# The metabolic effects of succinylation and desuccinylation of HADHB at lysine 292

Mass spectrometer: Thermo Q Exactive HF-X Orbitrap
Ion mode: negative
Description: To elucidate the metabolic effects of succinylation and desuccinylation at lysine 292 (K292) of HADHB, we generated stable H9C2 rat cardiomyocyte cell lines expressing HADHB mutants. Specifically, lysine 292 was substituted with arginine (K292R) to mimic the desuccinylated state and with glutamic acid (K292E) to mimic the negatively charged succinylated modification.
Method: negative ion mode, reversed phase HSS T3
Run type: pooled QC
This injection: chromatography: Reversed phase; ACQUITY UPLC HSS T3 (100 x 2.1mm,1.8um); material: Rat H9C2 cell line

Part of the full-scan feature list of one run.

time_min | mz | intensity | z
6.51 | 152.0339 | 8.0e5 | -
6.51 | 448.0649 | 7.4e5 | -
6.51 | 227.1279 | 7.1e5 | -
6.51 | 197.1541 | 6.1e5 | -
6.51 | 763.5326 | 5.6e5 | -
6.51 | 414.2322 | 5.3e5 | -
6.52 | 225.1485 | 3.6e6 | 1
6.52 | 242.2122 | 1.8e6 | -
6.52 | 253.1803 | 1.5e6 | -
6.52 | 241.1441 | 1.5e6 | -
6.52 | 181.1589 | 1.2e6 | -
6.52 | 151.0249 | 7.4e5 | -
6.52 | 269.1754 | 7.0e5 | -
6.52 | 177.0379 | 6.8e5 | -
6.52 | 491.2658 | 5.4e5 | -
6.54 | 235.1693 | 1.7e6 | -
6.54 | 403.3618 | 1.1e6 | -
6.54 | 372.2765 | 8.8e5 | -
6.54 | 541.3327 | 7.3e5 | -
6.54 | 414.3581 | 7.0e5 | -
6.55 | 263.1644 | 4.0e6 | -
6.55 | 528.2820 | 2.4e6 | 1
6.55 | 413.1971 | 2.3e6 | -
6.55 | 208.0974 | 2.1e6 | -
6.55 | 526.4814 | 1.3e6 | -
6.55 | 98.0237 | 8.0e5 | -
6.55 | 538.3166 | 6.6e5 | -
6.56 | 231.1597 | 5.8e6 | -
6.56 | 165.0398 | 2.7e6 | -
6.56 | 257.2113 | 1.8e6 | -
6.56 | 256.1907 | 1.7e6 | -
6.56 | 219.1387 | 1.2e6 | -
6.56 | 610.2446 | 1.1e6 | -
6.56 | 408.2555 | 1.1e6 | -
6.56 | 271.2281 | 8.2e5 | -
6.56 | 351.1846 | 7.3e5 | -
6.56 | 299.2220 | 6.8e5 | -
6.57 | 325.2007 | 2.3e6 | 1
6.57 | 207.1385 | 1.3e6 | -
6.57 | 511.3011 | 1.1e6 | -
6.57 | 719.4885 | 1.1e6 | -
6.57 | 249.1853 | 9.0e5 | -
6.57 | 688.5453 | 8.6e5 | -
6.57 | 343.2849 | 6.8e5 | -
6.59 | 494.2521 | 4.6e6 | 1
6.59 | 540.3277 | 3.2e6 | -
6.59 | 888.6299 | 2.9e6 | 1
6.59 | 474.2880 | 2.4e6 | -
6.59 | 570.3212 | 2.2e6 | -
6.59 | 438.2621 | 1.9e6 | -
6.59 | 809.5185 | 1.5e6 | -
6.59 | 225.0505 | 1.3e6 | -
6.59 | 304.2372 | 1.2e6 | -
6.59 | 325.1315 | 1.1e6 | -
6.59 | 503.2858 | 1.1e6 | -
6.59 | 427.2983 | 1.1e6 | -
6.59 | 125.0681 | 1.0e6 | -
6.59 | 377.0130 | 1.0e6 | -
6.59 | 190.9475 | 7.8e5 | -
6.59 | 146.0447 | 7.0e5 | -
6.59 | 469.2924 | 6.8e5 | -
6.59 | 357.0128 | 6.2e5 | -
6.59 | 183.1023 | 6.0e5 | -
6.60 | 241.1801 | 5.7e6 | -
6.60 | 286.1838 | 5.3e6 | -
6.60 | 454.3265 | 3.1e6 | -
6.60 | 857.5187 | 2.3e6 | -
6.60 | 223.1330 | 1.4e6 | -
6.60 | 98.8264 | 1.0e6 | -
6.60 | 327.2343 | 7.6e5 | -
6.60 | 263.1307 | 7.5e5 | -
6.61 | 275.1647 | 2.0e6 | -
6.61 | 346.2263 | 1.7e6 | -
6.61 | 283.2491 | 1.7e6 | -
6.61 | 620.2956 | 1.6e6 | -
6.61 | 377.2001 | 1.0e6 | -
6.61 | 421.3682 | 9.7e5 | -
6.61 | 160.1330 | 8.7e5 | -
6.61 | 125.0731 | 8.5e5 | -
6.62 | 626.3437 | 2.3e6 | -
6.64 | 109.0872 | 4.0e6 | -
6.64 | 183.1381 | 3.9e6 | -
6.64 | 437.2692 | 3.7e6 | 1
6.64 | 938.6315 | 2.9e6 | -
6.64 | 294.1792 | 1.9e6 | -
6.64 | 509.3518 | 1.8e6 | -
6.64 | 109.3383 | 1.8e6 | -
6.65 | 486.2867 | 4.1e6 | -
6.65 | 109.3337 | 2.9e6 | -
6.65 | 872.6780 | 2.7e6 | -
6.65 | 132.8667 | 2.0e6 | -
6.65 | 97.0756 | 1.8e6 | -
6.65 | 504.3093 | 1.8e6 | -
6.65 | 97.1872 | 1.7e6 | -
6.65 | 97.1905 | 1.2e6 | -
6.65 | 309.2060 | 1.1e6 | -
6.65 | 521.3514 | 1.0e6 | -
6.65 | 109.2106 | 9.8e5 | -
6.65 | 136.8617 | 8.5e5 | -
6.66 | 432.3114 | 5.5e6 | -
6.66 | 132.8992 | 2.1e6 | -
6.66 | 434.3230 | 2.1e6 | -
6.66 | 78.2687 | 1.3e6 | -
6.66 | 229.1437 | 1.2e6 | -
6.66 | 265.1305 | 1.1e6 | -
6.66 | 78.2709 | 9.1e5 | -
6.67 | 94.9794 | 4.6e6 | -
6.67 | 433.3160 | 3.1e6 | -
6.67 | 222.0766 | 2.3e6 | -
6.67 | 92.0204 | 2.3e6 | -
6.67 | 92.0242 | 1.9e6 | -
6.67 | 233.1178 | 1.5e6 | -
6.67 | 91.9559 | 1.2e6 | -
6.67 | 243.0092 | 9.3e5 | -
6.69 | 349.0547 | 5.7e6 | 1
6.69 | 91.0185 | 1.7e6 | -
6.69 | 371.2439 | 1.1e6 | -
6.70 | 568.2647 | 3.4e6 | 1
6.70 | 257.1758 | 3.0e6 | -
6.70 | 229.1803 | 1.8e6 | -
6.70 | 137.8908 | 1.6e6 | -
6.70 | 726.5427 | 1.3e6 | -
6.70 | 434.2661 | 1.3e6 | -
6.70 | 327.2176 | 9.4e5 | -
6.71 | 464.2784 | 3.2e6 | -
6.71 | 544.2650 | 2.2e6 | -
6.71 | 552.2720 | 1.4e6 | -
6.71 | 116.0341 | 1.3e6 | -
6.71 | 255.1050 | 1.2e6 | -
6.71 | 249.1488 | 1.1e6 | -
6.71 | 97.0397 | 7.7e5 | -
6.71 | 113.0233 | 6.6e5 | -
6.72 | 277.1444 | 5.1e6 | 1
6.72 | 566.3429 | 3.1e6 | -
6.72 | 422.2660 | 2.8e6 | -
6.72 | 819.5885 | 2.3e6 | -
6.72 | 628.3593 | 2.0e6 | -
6.72 | 520.2670 | 1.8e6 | -
6.72 | 237.1484 | 1.2e6 | -
6.72 | 842.5930 | 1.2e6 | -
6.72 | 687.5475 | 1.1e6 | -
6.72 | 211.0791 | 7.0e5 | -
6.74 | 223.0971 | 2.9e6 | -
6.74 | 700.5223 | 1.6e6 | -
6.74 | 362.2358 | 1.1e6 | -
6.74 | 150.0008 | 9.4e5 | -
6.74 | 139.0752 | 9.2e5 | -
6.74 | 116.9370 | 8.5e5 | -
6.74 | 171.0654 | 7.3e5 | -
6.74 | 125.0232 | 5.9e5 | -
6.75 | 299.2217 | 4.4e6 | 1
6.75 | 528.2659 | 3.2e6 | 1
6.75 | 263.1646 | 1.5e6 | -
6.75 | 582.3740 | 1.3e6 | -
6.75 | 103.0389 | 7.3e5 | -
6.75 | 297.1321 | 6.7e5 | -
6.75 | 734.5019 | 5.3e5 | -
6.76 | 343.1685 | 3.6e6 | 1
6.76 | 510.4952 | 2.2e6 | -
6.76 | 267.1954 | 2.2e6 | -
6.76 | 134.8640 | 2.0e6 | -
6.76 | 511.5022 | 1.5e6 | -
6.76 | 559.4824 | 9.0e5 | -
6.76 | 460.2836 | 8.3e5 | -
6.76 | 767.5345 | 8.0e5 | -
6.76 | 561.4910 | 7.8e5 | -
6.76 | 239.1650 | 7.3e5 | -
6.76 | 171.1471 | 6.4e5 | -
6.76 | 230.9860 | 6.3e5 | -
6.77 | 582.5193 | 2.4e6 | -
6.77 | 591.4647 | 1.7e6 | -
6.77 | 509.4896 | 1.5e6 | -
6.77 | 525.3035 | 1.4e6 | -
6.77 | 421.3682 | 1.3e6 | -
6.77 | 560.4854 | 1.1e6 | -
6.77 | 581.5150 | 1.1e6 | -
6.77 | 336.2989 | 6.0e5 | -
6.77 | 143.0339 | 5.8e5 | -
6.79 | 447.0622 | 1.1e6 | -
6.79 | 307.2053 | 9.2e5 | -
6.79 | 834.5251 | 7.1e5 | -
6.79 | 323.1861 | 5.8e5 | -
6.79 | 142.0191 | 5.5e5 | -
6.80 | 239.0682 | 2.2e6 | -
6.80 | 353.1082 | 1.5e6 | -
6.80 | 383.2063 | 1.5e6 | -
6.80 | 273.1342 | 9.5e5 | -
6.80 | 90.0266 | 8.7e5 | -
6.81 | 461.3683 | 2.5e6 | 1
6.81 | 530.3005 | 2.0e6 | -
6.81 | 604.3644 | 1.0e6 | -
6.81 | 337.1317 | 8.7e5 | -
6.81 | 341.2687 | 6.3e5 | -
6.82 | 480.3072 | 6.1e6 | 1
6.82 | 524.2988 | 5.6e6 | 1
6.82 | 197.1537 | 3.6e6 | -
6.82 | 301.0158 | 3.5e6 | 1
6.82 | 541.0827 | 2.8e6 | 1
6.82 | 367.3579 | 1.4e6 | -
6.82 | 209.1539 | 1.1e6 | -
